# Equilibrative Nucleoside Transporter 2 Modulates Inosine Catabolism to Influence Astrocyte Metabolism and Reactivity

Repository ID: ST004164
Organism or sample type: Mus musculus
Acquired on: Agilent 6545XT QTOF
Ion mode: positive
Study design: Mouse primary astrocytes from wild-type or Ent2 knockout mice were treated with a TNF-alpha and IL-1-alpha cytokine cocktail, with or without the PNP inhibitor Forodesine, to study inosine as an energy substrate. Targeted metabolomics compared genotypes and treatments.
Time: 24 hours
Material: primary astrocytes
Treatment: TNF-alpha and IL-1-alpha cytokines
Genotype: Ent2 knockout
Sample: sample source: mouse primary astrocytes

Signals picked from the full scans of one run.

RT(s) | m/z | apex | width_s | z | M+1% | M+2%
76 | 97.065 | 2.2e3 | 6 | - | - | -
76 | 101.070 | 2.0e3 | 4 | - | - | -
76 | 124.086 | 1.9e3 | 5 | - | - | -
76 | 100.075 | 1.7e3 | 5 | - | - | -
77 | 96.068 | 1.9e3 | 4 | - | - | -
77 | 138.091 | 2.7e4 | 2 | - | - | -
77 | 228.116 | 5.6e3 | 3 | 1 | 12 | -
77 | 130.086 | 4.7e3 | 2 | - | - | -
77 | 196.169 | 2.9e3 | 2 | - | - | -
77 | 139.123 | 2.3e3 | 4 | - | - | -
77 | 247.020 | 1.7e3 | 2 | - | - | -
78 | 312.978 | 1.1e6 | 2 | 1 | 12 | -
78 | 344.020 | 4.5e5 | 2 | 1 | 11 | -
78 | 239.149 | 1.2e5 | 2 | 1 | 5 | -
78 | 366.001 | 1.0e5 | 2 | 1 | 7 | -
78 | 283.175 | 8.4e4 | 2 | 1 | 7 | -
78 | 346.032 | 7.4e4 | 2 | 1 | 7 | 5
78 | 195.123 | 6.7e4 | 2 | 1 | 5 | -
78 | 388.254 | 6.0e4 | 2 | 1 | 10 | -
78 | 344.228 | 5.8e4 | 2 | 1 | 8 | -
78 | 432.280 | 4.5e4 | 2 | 1 | 10 | -
78 | 123.055 | 3.3e4 | 2 | 1 | 4 | -
78 | 89.060 | 3.2e4 | 2 | 1 | 3 | 4
78 | 327.201 | 3.0e4 | 2 | - | - | -
78 | 476.306 | 2.8e4 | 2 | 1 | 12 | -
78 | 187.053 | 2.3e4 | 2 | - | - | -
78 | 227.175 | 2.2e4 | 2 | 1 | 11 | -
78 | 300.201 | 2.1e4 | 2 | - | - | -
78 | 520.332 | 1.8e4 | 2 | 1 | 15 | -
78 | 133.086 | 1.7e4 | 2 | - | - | -
78 | 217.104 | 1.5e4 | 2 | 1 | 7 | -
78 | 368.013 | 1.4e4 | 2 | - | - | -
78 | 257.971 | 1.4e4 | 2 | 1 | 8 | 7
78 | 83.060 | 1.3e4 | 4 | 1 | 4 | -
78 | 111.091 | 1.2e4 | 3 | 1 | 7 | -
78 | 564.358 | 1.2e4 | 2 | - | - | -
78 | 261.130 | 1.2e4 | 2 | - | - | -
78 | 367.132 | 9.9e3 | 2 | - | - | -
78 | 202.179 | 9.6e3 | 2 | 1 | 11 | -
78 | 443.232 | 8.8e3 | 2 | 1 | 24 | -
78 | 286.997 | 8.1e3 | 2 | 1 | 11 | -
78 | 608.384 | 7.4e3 | 2 | - | - | -
78 | 315.976 | 7.3e3 | 2 | - | - | -
78 | 97.076 | 6.9e3 | 2 | - | - | -
78 | 371.227 | 6.7e3 | 2 | - | - | -
78 | 305.157 | 6.6e3 | 2 | - | - | -
78 | 315.992 | 6.5e3 | 2 | - | - | -
78 | 441.208 | 6.2e3 | 1 | - | - | -
78 | 502.292 | 6.0e3 | 2 | 1 | 24 | -
78 | 177.112 | 5.8e3 | 2 | - | - | -
78 | 652.409 | 5.6e3 | 2 | - | - | -
78 | 400.341 | 5.4e3 | 2 | - | - | -
78 | 110.071 | 5.3e3 | 6 | - | - | -
78 | 343.294 | 5.1e3 | 2 | - | - | -
78 | 316.986 | 5.1e3 | 2 | - | - | -
78 | 312.046 | 4.0e3 | 2 | - | - | -
78 | 696.435 | 3.9e3 | 2 | - | - | -
78 | 115.087 | 3.8e3 | 2 | - | - | -
78 | 213.032 | 3.7e3 | 2 | - | - | -
78 | 459.118 | 3.6e3 | 2 | - | - | -
78 | 143.081 | 3.5e3 | 3 | - | - | -
78 | 134.082 | 3.5e3 | 2 | - | - | -
78 | 462.272 | 3.0e3 | 2 | - | - | -
78 | 393.151 | 2.8e3 | 1 | - | - | -
78 | 418.246 | 2.7e3 | 2 | - | - | -
78 | 506.298 | 2.6e3 | 2 | - | - | -
78 | 244.263 | 2.4e3 | 2 | - | - | -
78 | 740.461 | 2.3e3 | 2 | - | - | -
78 | 560.326 | 2.3e3 | 2 | - | - | -
78 | 217.154 | 2.3e3 | 2 | - | - | -
78 | 648.378 | 2.2e3 | 2 | - | - | -
78 | 297.100 | 2.2e3 | 2 | - | - | -
78 | 147.988 | 2.1e3 | 2 | - | - | -
78 | 100.112 | 1.8e3 | 2 | - | - | -
78 | 125.071 | 1.7e5 | 2 | - | - | -
78 | 157.097 | 5.6e4 | 2 | 1 | 5 | -
78 | 402.071 | 1.3e4 | 2 | 1 | 13 | -
78 | 108.044 | 1.1e4 | 2 | 1 | 10 | -
78 | 119.038 | 1.1e4 | 2 | - | - | -
78 | 82.065 | 9.9e3 | 2 | - | - | -
78 | 126.070 | 9.4e3 | 2 | 1 | 9 | -
78 | 381.974 | 8.0e3 | 2 | 1 | 12 | 22
78 | 80.050 | 6.6e3 | 2 | - | - | -
78 | 151.096 | 6.4e3 | 3 | - | - | -
78 | 77.017 | 5.2e3 | 2 | - | - | -
78 | 99.055 | 5.0e3 | 2 | - | - | -
78 | 173.078 | 4.6e3 | 3 | - | - | -
78 | 140.071 | 3.6e3 | 3 | - | - | -
78 | 404.085 | 3.2e3 | 2 | - | - | -
78 | 59.060 | 3.2e3 | 3 | - | - | -
78 | 113.071 | 2.7e3 | 2 | - | - | -
78 | 102.012 | 2.4e3 | 2 | - | - | -
78 | 82.029 | 2.4e3 | 2 | - | - | -
78 | 114.055 | 1.8e3 | 2 | - | - | -
78 | 340.258 | 1.7e3 | 2 | - | - | -
79 | 298.098 | 3.4e5 | 2 | 1 | 9 | 2
79 | 136.062 | 6.8e4 | 2 | 1 | 4 | -
79 | 117.023 | 6.0e4 | 2 | - | - | -
79 | 82.052 | 1.3e4 | 4 | - | - | -
79 | 81.045 | 6.5e3 | 3 | - | - | -
79 | 75.001 | 3.1e3 | 2 | - | - | -
79 | 453.343 | 2.5e3 | 2 | 1 | 29 | -
79 | 119.018 | 1.7e3 | 2 | - | - | -
79 | 111.055 | 6.1e4 | 5 | 1 | 4 | -
79 | 229.009 | 1.2e4 | 4 | 1 | 6 | 7
79 | 130.159 | 3.7e3 | 3 | 1 | 7 | -
79 | 614.383 | 2.3e3 | 3 | 2 | 62 | -
79 | 636.396 | 2.3e3 | 2 | 2 | 61 | -
79 | 592.371 | 2.2e3 | 2 | 2 | 59 | -
79 | 570.357 | 2.1e3 | 2 | 2 | 49 | -
79 | 658.409 | 2.0e3 | 2 | 2 | 62 | -
79 | 702.435 | 1.7e3 | 2 | 2 | 53 | -
79 | 680.422 | 1.7e3 | 2 | 2 | 73 | -
79 | 548.344 | 1.6e3 | 2 | 2 | 55 | -
81 | 253.202 | 1.9e3 | 6 | 1 | 16 | -
82 | 175.053 | 4.2e3 | 4 | 1 | 8 | -
83 | 226.180 | 1.3e4 | 3 | 1 | 16 | -
83 | 266.172 | 4.9e3 | 3 | 1 | 14 | -
83 | 174.075 | 3.6e3 | 6 | 1 | 10 | -
83 | 118.086 | 2.2e3 | 36 | - | - | -
86 | 386.084 | 2.2e4 | 4 | 1 | 13 | 6
86 | 181.108 | 1.0e4 | 6 | 1 | 8 | -
86 | 255.181 | 4.7e4 | 4 | 1 | 8 | 1
87 | 122.081 | 1.7e3 | 4 | - | - | -
88 | 314.992 | 7.2e3 | 4 | 1 | 11 | 10
88 | 139.097 | 5.8e3 | 6 | 1 | 8 | -
88 | 346.034 | 5.5e3 | 4 | 1 | 13 | 10
88 | 122.072 | 2.4e3 | 7 | - | - | -
88 | 368.015 | 2.0e3 | 4 | - | - | -
88 | 167.093 | 1.6e5 | 6 | 1 | 4 | -
88 | 81.045 | 8.9e3 | 6 | - | - | -
88 | 235.118 | 4.0e3 | 5 | 1 | 11 | -
90 | 284.994 | 2.3e3 | 7 | - | - | -
91 | 132.012 | 2.5e4 | 7 | 1 | 4 | 3
91 | 150.112 | 7.2e3 | 10 | - | - | -
98 | 84.045 | 2.0e3 | 8 | - | - | -
99 | 143.081 | 2.5e4 | 8 | - | - | -
99 | 125.071 | 1.9e4 | 8 | 1 | 6 | -
99 | 126.055 | 3.3e3 | 8 | - | - | -
99 | 108.044 | 3.3e3 | 9 | - | - | -
99 | 82.065 | 2.5e3 | 9 | - | - | -
99 | 150.055 | 2.1e3 | 12 | - | - | -
101 | 136.063 | 1.0e6 | 8 | 1 | 4 | -
101 | 119.035 | 3.0e4 | 8 | 1 | 5 | -
101 | 109.051 | 4.3e3 | 8 | - | - | -
101 | 128.953 | 2.2e3 | 18 | - | - | -
102 | 260.185 | 2.6e3 | 11 | - | - | -
102 | 92.024 | 2.6e3 | 9 | - | - | -
103 | 138.066 | 2.0e3 | 12 | - | - | -
103 | 144.927 | 1.8e3 | 32 | - | - | -
104 | 178.134 | 5.8e3 | 7 | 1 | 11 | -
104 | 98.975 | 1.7e3 | 39 | - | - | -
106 | 116.107 | 5.3e3 | 11 | - | - | -
106 | 99.081 | 2.7e3 | 11 | - | - | -
107 | 58.065 | 2.5e3 | 12 | - | - | -
108 | 268.103 | 1.1e4 | 11 | 1 | 10 | -
108 | 196.082 | 1.9e3 | 9 | - | - | -
109 | 158.165 | 1.6e4 | 26 | 1 | 8 | -
109 | 203.223 | 8.9e3 | 26 | 1 | 9 | -
109 | 89.108 | 6.5e3 | 26 | - | - | -
109 | 112.112 | 4.0e3 | 27 | 1 | 10 | -
110 | 215.223 | 2.5e4 | 19 | 1 | 8 | -
110 | 84.081 | 2.0e4 | 27 | 1 | 5 | -
110 | 146.165 | 1.8e4 | 26 | 1 | 6 | -
110 | 227.223 | 1.4e4 | 28 | 1 | 11 | -
110 | 129.139 | 1.1e4 | 27 | 1 | 8 | -
110 | 98.096 | 3.3e3 | 28 | - | - | -
110 | 141.138 | 3.0e3 | 26 | - | - | -
110 | 127.123 | 2.9e3 | 28 | - | - | -
110 | 86.096 | 1.9e3 | 29 | - | - | -
110 | 115.123 | 1.8e3 | 29 | - | - | -
110 | 114.067 | 5.0e5 | 9 | 1 | 3 | -
110 | 72.081 | 5.6e3 | 29 | - | - | -
110 | 112.051 | 2.5e3 | 10 | - | - | -
111 | 121.041 | 7.5e5 | 10 | 1 | 5 | -
111 | 93.045 | 7.8e4 | 10 | 1 | 4 | -
111 | 139.051 | 5.3e4 | 10 | 1 | 5 | -
111 | 159.028 | 1.2e4 | 4 | 1 | 5 | -
112 | 224.128 | 3.1e3 | 36 | - | - | -
112 | 246.170 | 2.6e3 | 6 | - | - | -
112 | 127.073 | 1.3e4 | 3 | - | - | -
112 | 231.080 | 1.8e3 | 4 | - | - | -
112 | 103.086 | 1.7e3 | 5 | - | - | -
113 | 137.046 | 7.7e5 | 3 | 1 | 4 | -
113 | 110.035 | 8.6e3 | 3 | - | - | -
113 | 115.086 | 3.1e3 | 3 | - | - | -
113 | 154.042 | 1.3e4 | 2 | 1 | 6 | 27
114 | 200.046 | 2.2e4 | 3 | 1 | 8 | 20
122 | 52.087 | 1.7e3 | 13 | - | - | -
123 | 105.090 | 2.6e3 | 13 | - | - | -
123 | 141.067 | 1.7e3 | 12 | - | - | -
124 | 177.043 | 5.8e3 | 13 | - | - | -
124 | 179.040 | 5.3e3 | 13 | - | - | -
124 | 88.064 | 3.1e3 | 13 | - | - | -
124 | 287.044 | 2.0e3 | 13 | - | - | -
124 | 232.043 | 1.6e3 | 15 | - | - | -
124 | 338.049 | 2.7e3 | 15 | - | - | -
124 | 340.047 | 1.9e3 | 15 | - | - | -
124 | 283.049 | 1.7e3 | 14 | - | - | -
125 | 285.046 | 3.1e3 | 13 | - | - | -
